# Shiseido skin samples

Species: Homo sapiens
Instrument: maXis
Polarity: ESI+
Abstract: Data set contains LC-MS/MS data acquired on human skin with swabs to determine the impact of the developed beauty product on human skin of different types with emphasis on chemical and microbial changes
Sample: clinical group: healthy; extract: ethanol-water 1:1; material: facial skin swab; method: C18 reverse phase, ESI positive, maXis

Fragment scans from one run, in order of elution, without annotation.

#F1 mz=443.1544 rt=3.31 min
436.776 <100>
428.765 <77>
233.077 <71>
226.077 <56>
151.074 <49>
131.071 <48>
307.091 <47>
185.074 <45>
133.074 <40>
284.181 <40>
405.190 <40>
221.033 <39>
283.175 <37>
273.073 <36>
235.137 <36>
406.131 <35>
425.875 <30>
396.710 <28>

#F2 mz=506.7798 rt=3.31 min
181.048 <100>
89.059 <97>
498.283 <80>
177.121 <72>
133.087 <71>
451.546 <62>
295.169 <59>
498.994 <51>
133.101 <49>
87.041 <49>
423.031 <49>
127.037 <48>
329.033 <44>
195.117 <42>
175.091 <40>
371.222 <38>
151.040 <36>
375.193 <36>

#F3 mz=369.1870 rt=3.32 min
367.193 <100>
358.709 <57>
367.248 <39>
211.957 <36>
254.137 <35>
348.091 <34>
254.829 <33>
261.153 <32>
264.124 <31>
235.147 <30>
366.694 <29>
147.106 <28>
165.051 <27>
336.701 <27>
166.069 <26>
147.066 <26>
181.049 <25>
350.208 <23>

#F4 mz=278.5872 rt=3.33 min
267.088 <100>
158.993 <15>
177.056 <15>
261.127 <11>
207.066 <10>
258.082 <9>
169.101 <9>
268.103 <9>
223.073 <8>
167.089 <8>
261.031 <8>
137.092 <7>
249.100 <7>
215.094 <7>
234.117 <7>
210.062 <6>
250.097 <6>
170.996 <6>

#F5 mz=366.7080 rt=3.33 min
133.086 <100>
103.075 <84>
365.186 <46>
89.058 <39>
251.080 <38>
188.110 <35>
233.066 <34>
251.124 <34>
144.077 <33>
344.174 <29>
335.996 <29>
147.101 <25>
133.130 <24>
358.707 <22>
265.095 <22>
361.190 <22>
232.123 <20>
265.154 <20>

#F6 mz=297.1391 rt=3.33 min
279.140 <100>
258.092 <29>
237.091 <28>
99.076 <26>
241.085 <19>
246.102 <17>
215.924 <16>
231.931 <16>
281.911 <16>
170.085 <15>
221.096 <15>
177.051 <15>
123.118 <14>
267.090 <14>
269.050 <14>
198.062 <14>
295.046 <14>
223.075 <13>

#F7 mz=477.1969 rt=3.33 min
297.144 <100>
279.132 <36>
250.100 <29>
298.162 <28>
315.151 <25>
177.112 <25>
307.679 <23>
280.150 <22>
346.863 <22>
424.433 <19>
387.179 <18>
211.077 <17>
421.744 <16>
215.080 <16>
303.173 <15>
438.137 <15>
284.817 <15>
405.182 <15>

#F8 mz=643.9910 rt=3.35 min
408.049 <100>
619.317 <82>
481.295 <73>
296.060 <66>
544.770 <65>
334.814 <65>
251.156 <63>
256.118 <59>
417.171 <58>
525.860 <56>
481.763 <52>
399.003 <50>
426.777 <43>
283.080 <43>
558.265 <43>
484.235 <42>
411.110 <41>
597.820 <41>

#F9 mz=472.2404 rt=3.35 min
461.271 <100>
232.129 <87>
166.094 <78>
154.130 <73>
276.154 <68>
469.751 <60>
89.057 <59>
133.087 <59>
451.103 <58>
455.887 <57>
428.844 <57>
308.912 <56>
356.880 <54>
299.166 <49>
378.023 <49>
382.202 <44>
253.039 <41>
123.113 <38>

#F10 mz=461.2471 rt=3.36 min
133.082 <100>
166.090 <44>
177.111 <32>
447.871 <27>
267.017 <25>
103.072 <24>
124.081 <24>
396.182 <21>
336.112 <21>
391.190 <21>
103.040 <21>
360.362 <20>
189.124 <20>
421.879 <20>
442.906 <20>
89.058 <20>
234.137 <18>
459.284 <18>

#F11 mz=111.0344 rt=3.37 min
88.024 <100>
87.921 <50>
87.001 <40>
99.010 <38>

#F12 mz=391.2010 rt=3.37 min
389.202 <100>
173.105 <69>
389.243 <61>
133.086 <54>
103.077 <51>
380.718 <44>
388.708 <44>
351.918 <37>
287.154 <36>
380.223 <36>
89.059 <34>
239.153 <34>
144.079 <33>
243.115 <30>
105.076 <30>
217.120 <29>
354.347 <29>
328.946 <29>

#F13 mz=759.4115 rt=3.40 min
608.701 <100>
382.758 <95>
496.840 <94>
660.771 <85>
413.239 <83>
479.233 <83>
417.153 <77>
597.768 <70>
740.923 <69>
313.382 <68>
235.149 <66>
497.826 <65>
449.229 <61>
545.165 <61>
756.762 <60>
611.762 <56>
484.327 <55>
619.458 <54>

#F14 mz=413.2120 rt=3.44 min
133.087 <100>
283.162 <58>
103.080 <52>
190.068 <47>
340.883 <43>
177.109 <43>
188.099 <42>
135.103 <39>
123.114 <38>
350.997 <38>
375.212 <38>
410.859 <38>
178.117 <36>
187.029 <35>
219.122 <35>
385.177 <35>
360.870 <35>
344.877 <34>

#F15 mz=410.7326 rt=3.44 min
410.732 <100>
103.076 <71>
261.130 <57>
147.099 <57>
233.072 <46>
89.056 <46>
188.104 <45>
252.170 <42>
182.106 <39>
315.850 <38>
254.145 <33>
217.123 <33>
388.899 <30>
253.159 <29>
177.110 <29>
403.722 <29>
402.229 <28>
195.101 <28>

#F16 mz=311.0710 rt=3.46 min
156.074 <100>
156.011 <56>
245.105 <42>
291.913 <14>
157.010 <14>
155.066 <13>
218.022 <12>
109.065 <11>
173.054 <11>
309.364 <10>
188.071 <10>
243.096 <10>
157.082 <9>
99.114 <9>
170.049 <9>
293.182 <9>
159.051 <8>
149.133 <8>

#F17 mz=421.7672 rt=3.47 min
133.084 <100>
103.075 <96>
177.111 <52>
147.100 <34>
89.059 <23>
117.086 <17>
178.115 <16>
209.134 <13>
420.229 <11>
403.867 <10>
134.091 <10>
239.148 <9>
355.831 <9>
134.113 <9>
259.167 <8>
339.341 <8>
191.128 <8>
289.164 <8>

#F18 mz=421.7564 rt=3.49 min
133.085 <100>
147.100 <92>
103.073 <77>
177.111 <71>
221.139 <44>
89.058 <40>
131.069 <21>
88.045 <18>
210.114 <17>
265.165 <17>
383.356 <17>
159.102 <15>
237.127 <15>
134.088 <14>
345.175 <14>
413.872 <13>
151.090 <13>
420.219 <13>

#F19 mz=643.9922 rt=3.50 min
641.857 <100>
641.348 <62>
457.200 <11>
600.196 <11>
626.755 <11>
642.405 <11>
364.805 <10>
271.093 <9>
377.164 <9>
424.858 <9>
578.251 <9>
482.930 <8>
295.067 <8>
417.167 <8>
642.349 <8>
526.782 <8>
265.010 <8>
376.133 <8>

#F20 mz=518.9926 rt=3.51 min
507.502 <100>
498.496 <42>
95.006 <21>
452.843 <21>
391.418 <19>
228.904 <18>
384.889 <17>
239.147 <15>
397.986 <14>
191.032 <14>
386.469 <14>
391.177 <14>
318.905 <14>
321.163 <14>
395.480 <13>
482.993 <13>
493.809 <13>
454.741 <13>

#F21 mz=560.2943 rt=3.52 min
557.806 <100>
133.084 <45>
188.098 <38>
177.116 <34>
144.077 <34>
549.337 <32>
395.303 <29>
550.312 <28>
260.208 <28>
249.143 <27>
374.835 <27>
419.183 <27>
239.148 <25>
341.837 <25>
175.092 <25>
151.007 <24>
429.923 <24>
286.056 <23>

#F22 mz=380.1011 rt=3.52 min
260.924 <100>
347.651 <88>
293.881 <85>
137.054 <76>
356.098 <75>
267.173 <75>
283.919 <74>
199.058 <73>
293.140 <72>
227.168 <71>
322.125 <69>
138.126 <67>
314.894 <67>
323.231 <66>
325.201 <64>
301.100 <63>
349.184 <63>
359.204 <61>

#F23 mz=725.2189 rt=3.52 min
184.126 <100>
347.218 <86>
601.068 <85>
603.716 <85>
672.291 <81>
455.307 <77>
721.880 <77>
520.974 <76>
440.402 <73>
494.245 <68>
603.369 <68>
493.468 <67>
465.087 <63>
177.110 <60>
194.999 <59>
183.049 <56>
261.141 <56>
554.034 <56>

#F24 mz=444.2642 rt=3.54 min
103.075 <100>
133.084 <81>
147.100 <60>
177.110 <43>
253.162 <30>
243.154 <27>
89.056 <23>
407.668 <21>
173.093 <20>
327.203 <19>
221.147 <19>
285.184 <17>
283.178 <16>
144.073 <15>
179.131 <15>
372.198 <14>
160.103 <14>
340.291 <14>

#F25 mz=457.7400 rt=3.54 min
455.238 <100>
453.307 <62>
147.105 <58>
319.370 <56>
182.106 <54>
389.860 <54>
378.376 <49>
330.091 <48>
334.114 <47>
133.104 <40>
133.084 <40>
410.049 <38>
256.113 <38>
446.767 <36>
429.192 <34>
308.917 <33>
400.000 <32>
233.070 <31>

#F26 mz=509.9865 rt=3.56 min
507.503 <100>
476.259 <70>
498.498 <68>
277.095 <67>
89.061 <60>
487.745 <56>
487.246 <43>
465.234 <34>
295.111 <33>
508.001 <32>
452.789 <30>
507.265 <29>
233.077 <29>
509.988 <28>
204.164 <26>
223.125 <25>
269.164 <25>
267.900 <25>

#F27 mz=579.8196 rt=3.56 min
133.086 <100>
259.864 <57>
325.272 <53>
375.420 <48>
182.051 <46>
528.725 <43>
99.043 <40>
376.290 <39>
381.120 <39>
259.087 <38>
382.164 <38>
398.349 <37>
233.181 <36>
304.047 <35>
571.836 <35>
260.074 <35>
177.111 <34>
311.146 <34>

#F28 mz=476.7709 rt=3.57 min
133.084 <100>
476.769 <83>
89.060 <61>
103.076 <53>
468.276 <45>
177.112 <44>
217.123 <30>
475.263 <29>
462.950 <19>
466.309 <19>
148.111 <18>
196.116 <18>
239.142 <18>
446.846 <17>
422.021 <17>
461.251 <16>
465.790 <16>
221.851 <16>

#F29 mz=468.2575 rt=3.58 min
147.099 <100>
103.074 <96>
133.087 <68>
199.134 <53>
107.068 <49>
468.263 <44>
227.960 <41>
175.097 <39>
191.129 <37>
233.080 <37>
340.897 <30>
243.938 <28>
195.115 <27>
371.883 <27>
95.049 <27>
288.843 <27>
447.860 <27>
337.148 <26>

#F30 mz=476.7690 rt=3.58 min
474.309 <100>
133.087 <69>
177.106 <55>
217.121 <50>
227.137 <44>
462.163 <40>
107.067 <40>
104.077 <39>
392.202 <38>
188.108 <38>
410.816 <36>
144.074 <35>
375.029 <35>
260.158 <33>
187.137 <33>
468.261 <33>
255.122 <32>
468.765 <32>

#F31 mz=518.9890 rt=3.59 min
507.506 <100>
498.481 <25>
508.000 <25>
451.487 <21>
287.997 <21>
395.483 <20>
86.096 <20>
227.920 <19>
193.106 <17>
414.176 <17>
498.965 <17>
229.915 <17>
481.681 <16>
486.651 <16>
235.079 <15>
508.303 <15>
500.142 <15>
350.089 <15>

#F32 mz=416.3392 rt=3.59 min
311.877 <100>
332.877 <94>
276.176 <85>
294.851 <83>
234.867 <74>
299.911 <68>
352.891 <62>
399.303 <62>
167.037 <57>
366.130 <52>
231.009 <51>
379.205 <47>
204.049 <45>
352.861 <43>
344.012 <43>
373.239 <41>
397.186 <40>
347.171 <37>

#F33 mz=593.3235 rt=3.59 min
349.178 <100>
283.170 <87>
89.057 <77>
307.169 <66>
415.217 <61>
133.047 <49>
203.072 <42>
221.138 <41>
177.107 <41>
199.117 <37>
190.130 <31>
131.048 <30>
317.129 <30>
308.175 <29>
486.951 <29>
107.049 <29>
159.078 <29>
350.185 <28>

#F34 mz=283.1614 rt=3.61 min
107.047 <100>
189.126 <22>
108.052 <12>
190.127 <8>
119.078 <7>
233.904 <4>
121.027 <4>
148.986 <4>
198.907 <4>
129.088 <4>
204.086 <4>
281.225 <4>
265.256 <3>
109.990 <2>
147.074 <1>

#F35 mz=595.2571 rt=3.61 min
307.168 <100>
349.179 <50>
308.174 <39>
283.170 <30>
107.049 <27>
295.100 <22>
361.187 <20>
373.182 <16>
173.095 <15>
409.200 <15>
189.129 <13>
133.050 <13>
325.182 <13>
97.027 <11>
567.622 <10>
285.177 <10>
85.029 <9>
209.097 <9>

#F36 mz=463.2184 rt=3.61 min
283.172 <100>
308.177 <81>
349.177 <59>
107.048 <58>
131.050 <53>
187.127 <50>
307.182 <49>
171.080 <46>
350.188 <45>
111.044 <45>
373.183 <43>
391.189 <41>
175.084 <39>
307.222 <38>
317.117 <38>
195.082 <37>
374.182 <37>
147.084 <35>

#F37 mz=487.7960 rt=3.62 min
103.075 <100>
89.059 <62>
147.103 <55>
265.162 <49>
325.145 <49>
133.088 <46>
177.109 <44>
221.138 <43>
474.823 <36>
295.690 <32>
209.082 <30>
97.061 <30>
199.133 <27>
249.020 <24>
449.877 <24>
317.073 <24>
364.872 <24>
156.075 <24>

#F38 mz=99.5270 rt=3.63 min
88.022 <100>
97.027 <52>
91.030 <50>
80.990 <37>

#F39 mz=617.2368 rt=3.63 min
615.239 <100>
306.081 <73>
438.828 <64>
313.348 <63>
178.111 <57>
289.195 <57>
561.977 <55>
550.777 <53>
136.093 <52>
192.081 <49>
322.006 <47>
356.846 <46>
365.196 <42>
393.211 <42>
594.285 <42>
243.013 <42>
341.032 <41>
314.101 <39>

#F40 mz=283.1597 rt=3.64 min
107.049 <100>
272.127 <32>
151.114 <28>
234.919 <27>
265.189 <24>
109.067 <22>
263.909 <14>
264.161 <11>
111.081 <7>
267.730 <5>

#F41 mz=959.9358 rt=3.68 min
271.093 <100>
949.794 <70>
951.076 <68>
704.182 <68>
378.889 <59>
275.100 <55>
281.984 <53>
663.212 <53>
707.266 <51>
937.363 <51>
377.112 <49>
914.684 <49>
698.145 <45>
606.783 <44>
469.238 <41>
359.232 <40>
498.996 <39>
480.920 <39>

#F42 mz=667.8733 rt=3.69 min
133.083 <100>
221.138 <92>
265.181 <65>
177.110 <57>
414.091 <56>
656.909 <48>
667.864 <47>
659.376 <43>
327.354 <40>
415.240 <39>
646.335 <39>
506.795 <38>
528.088 <38>
113.057 <37>
283.085 <37>
455.708 <37>
420.793 <36>
619.455 <36>

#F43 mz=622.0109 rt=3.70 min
540.012 <100>
393.964 <50>
438.358 <40>
269.936 <39>
243.933 <34>
506.105 <34>
557.885 <34>
413.980 <32>
290.928 <30>
287.967 <30>
543.900 <29>
372.947 <23>
248.926 <22>
407.134 <22>
456.002 <22>
299.082 <22>
533.659 <22>
606.182 <22>

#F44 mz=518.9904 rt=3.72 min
507.508 <100>
498.487 <57>
516.513 <53>
507.986 <33>
499.011 <30>
315.814 <24>
386.975 <23>
447.913 <22>
392.862 <20>
399.233 <19>
507.446 <19>
155.010 <18>
428.854 <18>
489.813 <18>
133.082 <18>
448.326 <18>
165.087 <17>
385.243 <17>

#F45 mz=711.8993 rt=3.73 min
133.085 <100>
709.931 <95>
95.051 <81>
569.315 <76>
479.808 <71>
469.067 <70>
546.135 <65>
560.838 <64>
451.087 <63>
637.349 <63>
523.271 <62>
419.220 <60>
463.241 <60>
334.869 <58>
489.257 <57>
705.704 <56>
210.108 <56>
348.078 <56>

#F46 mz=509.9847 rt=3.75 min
507.497 <100>
498.494 <63>
498.986 <38>
334.889 <33>
237.915 <31>
479.356 <28>
499.495 <26>
321.934 <24>
339.981 <24>
273.104 <24>
508.014 <23>
451.496 <22>
309.057 <22>
433.974 <21>
484.931 <20>
227.898 <20>
362.901 <19>
492.317 <19>

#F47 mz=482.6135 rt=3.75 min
133.085 <100>
177.110 <91>
89.059 <57>
221.139 <32>
283.172 <28>
199.123 <18>
232.127 <14>
117.090 <14>
155.097 <14>
144.077 <14>
90.063 <12>
131.068 <11>
239.145 <10>
462.840 <9>
428.856 <8>
411.019 <8>
149.099 <8>
175.095 <8>

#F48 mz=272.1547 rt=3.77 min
167.086 <100>
234.954 <48>
167.027 <18>
228.058 <17>
197.119 <16>
216.938 <16>
168.094 <15>
88.072 <13>
236.900 <10>
226.922 <7>

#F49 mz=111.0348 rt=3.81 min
88.022 <100>
90.005 <40>
99.014 <36>

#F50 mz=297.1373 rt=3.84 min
279.137 <100>
238.104 <34>
251.105 <33>
281.139 <31>
239.102 <31>
295.265 <31>
222.070 <29>
257.929 <29>
225.026 <27>
225.087 <26>
206.074 <25>
268.949 <24>
194.073 <23>
99.079 <22>
199.077 <16>
219.079 <15>
224.077 <14>
203.140 <10>

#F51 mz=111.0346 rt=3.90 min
100.031 <100>
89.026 <86>
97.056 <83>
88.122 <31>

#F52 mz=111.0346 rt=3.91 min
87.005 <100>
79.016 <95>
99.015 <95>
100.032 <83>
97.988 <67>
97.025 <66>
74.975 <45>
91.025 <19>

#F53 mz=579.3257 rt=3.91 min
89.057 <100>
133.085 <99>
177.112 <97>
428.857 <16>
151.095 <16>
175.039 <16>
117.092 <16>
442.404 <16>
564.706 <16>
239.155 <16>
443.309 <16>
504.539 <15>
203.133 <15>
457.206 <15>
327.135 <15>
180.118 <14>
511.262 <14>
339.073 <14>

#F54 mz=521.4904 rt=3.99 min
507.496 <100>
498.508 <26>
480.498 <17>
206.996 <15>
245.862 <14>
518.885 <14>
489.759 <14>
388.883 <13>
386.473 <13>
498.954 <13>
519.846 <13>
292.897 <13>
133.068 <12>
508.003 <12>
404.489 <12>
433.961 <12>
235.975 <12>
305.155 <11>

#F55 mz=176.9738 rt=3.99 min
176.978 <100>
133.061 <18>
174.985 <17>
122.918 <5>

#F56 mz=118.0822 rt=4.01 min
118.086 <100>
99.002 <13>
101.030 <10>
100.995 <10>
105.025 <3>

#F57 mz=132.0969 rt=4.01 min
113.040 <100>
113.966 <83>
87.099 <80>
105.065 <10>

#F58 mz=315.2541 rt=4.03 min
212.200 <100>
290.102 <24>
274.897 <18>
178.061 <18>
299.889 <18>
305.914 <17>
220.077 <14>
221.095 <14>
157.092 <12>
213.204 <12>
149.059 <12>
280.879 <10>
219.139 <9>
107.049 <8>
261.081 <8>
297.867 <7>
262.895 <5>

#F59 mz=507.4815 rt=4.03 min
498.487 <100>
295.871 <74>
416.213 <74>
499.001 <63>
451.487 <62>
178.114 <51>
315.838 <49>
188.044 <48>
498.755 <43>
320.916 <42>
432.777 <42>
419.161 <41>
250.016 <37>
504.772 <37>
237.126 <36>
251.089 <35>
284.886 <35>
478.047 <35>

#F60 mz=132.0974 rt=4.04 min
113.960 <100>

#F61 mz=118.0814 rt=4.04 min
118.087 <100>
118.035 <23>
118.163 <4>

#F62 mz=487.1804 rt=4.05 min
325.143 <100>
133.063 <56>
133.085 <49>
311.801 <41>
191.068 <33>
303.902 <27>
284.185 <27>
283.174 <26>
163.036 <25>
89.045 <24>
271.927 <24>
468.337 <24>
469.261 <23>
213.094 <22>
390.892 <22>
277.167 <21>
219.117 <21>
358.870 <19>

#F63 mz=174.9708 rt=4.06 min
150.959 <100>
156.976 <79>
132.033 <75>
169.946 <70>
157.065 <60>
116.091 <21>

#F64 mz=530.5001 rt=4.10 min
133.085 <100>
177.113 <75>
89.059 <73>
265.161 <57>
221.138 <39>
166.093 <38>
481.267 <37>
178.122 <34>
498.498 <34>
195.766 <33>
425.212 <33>
395.483 <33>
340.089 <31>
164.076 <30>
405.865 <30>
202.120 <29>
219.115 <29>
396.848 <29>

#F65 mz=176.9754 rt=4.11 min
105.028 <100>
101.060 <99>
141.088 <87>
158.963 <59>

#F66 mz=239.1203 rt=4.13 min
163.075 <100>
106.036 <16>
221.084 <15>
101.908 <4>

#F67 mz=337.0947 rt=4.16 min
193.888 <100>
330.140 <90>
317.927 <81>
284.872 <68>
319.107 <62>
186.916 <60>
277.225 <56>
315.914 <56>
93.067 <55>
317.131 <53>
297.903 <50>
290.031 <22>
317.672 <17>

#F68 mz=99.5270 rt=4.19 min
88.022 <100>
80.990 <15>
97.026 <14>

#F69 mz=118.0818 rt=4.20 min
118.085 <100>
100.020 <11>
109.043 <5>

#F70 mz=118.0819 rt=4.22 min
118.084 <100>
101.018 <11>

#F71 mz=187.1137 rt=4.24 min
170.961 <100>
88.949 <85>
150.897 <59>
168.097 <47>
171.848 <29>

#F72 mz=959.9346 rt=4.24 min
167.073 <100>
280.903 <93>
949.987 <93>
678.675 <81>
649.086 <80>
859.854 <78>
782.936 <76>
702.705 <74>
603.766 <71>
648.352 <67>
604.825 <66>
925.695 <65>
893.829 <63>
683.608 <62>
191.074 <62>
395.104 <62>
525.164 <62>
894.547 <61>

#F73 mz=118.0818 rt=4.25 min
118.086 <100>
113.960 <12>

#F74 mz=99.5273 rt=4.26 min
88.022 <100>
79.015 <67>
97.029 <64>
97.100 <5>
